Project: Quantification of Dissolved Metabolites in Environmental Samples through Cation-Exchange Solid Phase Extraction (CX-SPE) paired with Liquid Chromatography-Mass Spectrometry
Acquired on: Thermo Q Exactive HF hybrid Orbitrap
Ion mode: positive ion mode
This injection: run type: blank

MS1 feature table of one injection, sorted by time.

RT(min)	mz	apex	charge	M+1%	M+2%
1.62	309.227	8.2e4	-	-	-
1.62	233.154	4.8e4	-	-	-
1.62	326.254	4.7e4	-	-	-
1.62	216.095	3.6e4	-	-	-
1.62	202.144	3.6e4	-	-	-
1.62	242.175	3.5e4	-	-	-
1.62	286.180	3.5e4	-	-	-
1.62	280.212	3.2e4	-	-	-
1.62	107.050	3.0e4	-	-	-
1.63	235.154	7.6e4	-	-	-
1.63	157.122	4.7e4	-	-	-
1.63	225.095	4.4e4	-	-	-
1.63	119.086	4.1e4	-	-	-
1.63	228.136	3.6e4	-	-	-
1.63	193.123	3.1e4	-	-	-
1.63	213.149	2.8e4	-	-	-
1.63	159.031	2.6e4	-	-	-
1.65	192.138	9.8e4	-	-	-
1.65	95.050	5.6e4	-	-	-
1.65	240.181	4.2e4	-	-	-
1.65	109.065	3.9e4	-	-	-
1.65	87.045	3.1e4	-	-	-
1.65	139.075	2.7e4	-	-	-
1.65	258.170	2.6e4	-	-	-
1.66	105.034	9.2e4	-	-	-
1.66	245.096	7.6e4	-	-	-
1.66	264.069	7.2e4	-	-	-
1.66	232.119	6.6e4	-	-	-
1.66	234.134	6.6e4	-	-	-
1.66	656.253	6.3e4	-	-	-
1.66	284.186	6.1e4	-	-	-
1.66	173.081	6.1e4	-	-	-
1.66	191.164	5.3e4	-	-	-
1.66	197.154	4.2e4	-	-	-
1.66	238.123	3.9e4	-	-	-
1.66	313.143	3.8e4	-	-	-
1.66	91.042	3.7e4	-	-	-
1.66	188.128	3.6e4	-	-	-
1.66	445.667	3.2e4	-	-	-
1.66	261.111	3.2e4	-	-	-
1.66	249.170	3.1e4	-	-	-
1.66	274.144	3.0e4	-	-	-
1.66	268.212	3.0e4	-	-	-
1.66	475.297	2.9e4	-	-	-
1.66	179.036	2.7e4	-	-	-
1.66	308.186	2.4e4	-	-	-
1.68	113.060	1.0e5	-	-	-
1.68	273.127	7.9e4	-	-	-
1.68	252.217	6.7e4	-	-	-
1.68	181.122	5.9e4	-	-	-
1.68	219.138	4.2e4	-	-	-
1.68	171.102	3.3e4	-	-	-
1.68	236.149	3.1e4	-	-	-
1.70	225.196	1.2e5	-	-	-
1.70	232.170	5.7e4	-	-	-
1.70	169.123	5.5e4	-	-	-
1.70	183.138	4.5e4	-	-	-
1.70	205.122	3.9e4	-	-	-
1.70	219.123	3.7e4	-	-	-
1.70	233.079	3.6e4	-	-	-
1.70	258.149	3.6e4	-	-	-
1.70	280.121	3.3e4	-	-	-
1.70	102.067	3.2e4	-	-	-
1.70	306.170	3.1e4	-	-	-
1.70	298.144	3.0e4	-	-	-
1.70	316.191	2.8e4	-	-	-
1.70	304.191	2.7e4	-	-	-
1.70	224.165	2.7e4	-	-	-
1.70	345.181	2.5e4	-	-	-
1.71	211.097	1.0e5	-	-	-
1.71	95.086	7.7e4	-	-	-
1.71	191.107	7.2e4	-	-	-
1.71	145.122	6.1e4	-	-	-
1.71	115.076	6.0e4	-	-	-
1.71	288.228	5.3e4	-	-	-
1.71	240.196	4.1e4	-	-	-
1.71	302.175	4.0e4	-	-	-
1.71	148.097	3.9e4	-	-	-
1.71	290.175	3.2e4	-	-	-
1.71	175.112	2.7e4	-	-	-
1.73	209.154	8.0e4	-	-	-
1.73	220.133	7.1e4	-	-	-
1.73	204.138	6.6e4	-	-	-
1.73	337.208	6.4e4	-	-	-
1.73	296.243	5.6e4	-	-	-
1.73	197.100	5.2e4	-	-	-
1.73	173.165	5.1e4	-	-	-
1.73	227.164	4.7e4	-	-	-
1.73	211.133	4.5e4	-	-	-
1.73	230.118	4.2e4	-	-	-
1.73	210.185	4.1e4	-	-	-
1.73	248.165	3.4e4	-	-	-
1.73	220.170	3.2e4	-	-	-
1.73	276.160	3.0e4	-	-	-
1.73	245.117	2.7e4	-	-	-
1.73	227.128	2.7e4	-	-	-
1.73	81.071	2.5e4	-	-	-
1.74	123.081	7.5e4	-	-	-
1.74	289.249	7.1e4	-	-	-
1.74	266.174	4.9e4	-	-	-
1.74	232.133	4.9e4	-	-	-
1.74	279.156	4.7e4	-	-	-
1.74	324.213	4.4e4	-	-	-
1.74	161.096	4.1e4	-	-	-
1.74	203.107	4.0e4	-	-	-
1.74	218.154	4.0e4	-	-	-
1.74	105.070	3.9e4	-	-	-
1.74	165.091	3.3e4	-	-	-
1.74	264.160	3.2e4	-	-	-
1.74	169.134	2.7e4	-	-	-
1.76	210.058	1.1e5	-	-	-
1.76	170.027	1.1e5	-	-	-
1.76	213.160	9.9e4	-	-	-
1.76	476.307	7.3e4	-	-	-
1.76	237.170	6.5e4	-	-	-
1.76	164.107	6.5e4	-	-	-
1.76	172.146	5.2e4	-	-	-
1.76	202.123	4.5e4	-	-	-
1.76	145.134	4.5e4	-	-	-
1.76	123.117	4.1e4	-	-	-
1.76	151.112	3.9e4	-	-	-
1.76	252.067	3.8e4	-	-	-
1.76	241.228	3.8e4	-	-	-
1.76	253.086	3.7e4	-	-	-
1.76	208.155	3.7e4	-	-	-
1.76	209.100	3.6e4	-	-	-
1.76	277.155	3.4e4	-	-	-
1.76	197.117	2.8e4	-	-	-
1.76	270.170	2.6e4	-	-	-
1.76	93.070	2.4e4	-	-	-
1.76	193.159	2.2e4	-	-	-
1.77	288.137	9.7e4	-	-	-
1.77	190.123	9.5e4	-	-	-
1.77	183.102	8.9e4	-	-	-
1.77	89.072	7.8e4	-	-	-
1.77	244.134	6.8e4	-	-	-
1.77	262.144	6.7e4	-	-	-
1.77	131.107	6.1e4	-	-	-
1.77	189.091	6.0e4	-	-	-
1.77	166.144	5.8e4	-	-	-
1.77	234.112	5.6e4	-	-	-
1.77	155.107	5.3e4	-	-	-
1.77	204.102	5.1e4	-	-	-
1.77	248.128	5.1e4	-	-	-
1.77	121.101	5.1e4	-	-	-
1.77	208.170	4.8e4	-	-	-
1.77	102.055	4.5e4	-	-	-
1.77	186.222	4.5e4	-	-	-
1.77	214.180	4.0e4	-	-	-
1.77	175.075	3.8e4	-	-	-
1.77	201.091	3.6e4	-	-	-
1.77	177.128	3.6e4	-	-	-
1.77	216.138	3.3e4	-	-	-
1.77	172.112	3.0e4	-	-	-
1.77	256.155	3.0e4	-	-	-
1.77	239.149	2.7e4	-	-	-
1.79	179.128	1.1e5	-	-	-
1.79	109.102	7.6e4	-	-	-
1.79	137.096	3.7e4	-	-	-
1.79	228.160	3.5e4	-	-	-
1.80	150.091	9.0e4	-	-	-
1.80	252.207	7.2e4	-	-	-
1.80	163.112	4.5e4	-	-	-
1.80	221.074	4.3e4	-	-	-
1.80	252.159	3.8e4	-	-	-
1.80	188.079	2.2e4	-	-	-
1.82	158.096	1.2e5	-	-	-
1.82	154.123	6.8e4	-	-	-
1.82	379.332	5.7e4	-	-	-
1.82	111.081	5.4e4	-	-	-
1.82	250.144	4.7e4	-	-	-
1.82	209.138	3.8e4	-	-	-
1.82	162.103	3.5e4	-	-	-
1.82	300.170	3.2e4	-	-	-
1.83	136.076	6.8e4	-	-	-
1.83	149.096	5.7e4	-	-	-
1.83	79.042	3.6e4	-	-	-
1.83	161.060	3.6e4	-	-	-
1.83	227.970	3.1e4	-	-	-
1.85	216.159	7.7e4	-	-	-
1.85	218.117	4.6e4	-	-	-
1.85	170.154	3.0e4	-	-	-
1.86	367.332	9.1e4	-	-	-
1.86	287.162	8.1e4	-	-	-
1.86	210.149	7.0e4	-	-	-
1.86	152.128	6.3e4	-	-	-
1.86	238.180	4.9e4	-	-	-
1.86	331.214	4.7e4	-	-	-
1.86	236.128	4.6e4	-	-	-
1.86	141.091	4.4e4	-	-	-
1.86	196.133	4.2e4	-	-	-
1.86	148.112	4.0e4	-	-	-
1.86	216.102	3.2e4	-	-	-
1.86	371.229	3.0e4	-	-	-
1.86	81.070	2.5e4	-	-	-
1.86	236.082	2.5e4	-	-	-
1.88	182.139	1.1e5	-	-	-
1.88	159.113	1.0e5	-	-	-
1.88	327.201	9.1e4	-	-	-
1.88	193.134	7.9e4	-	-	-
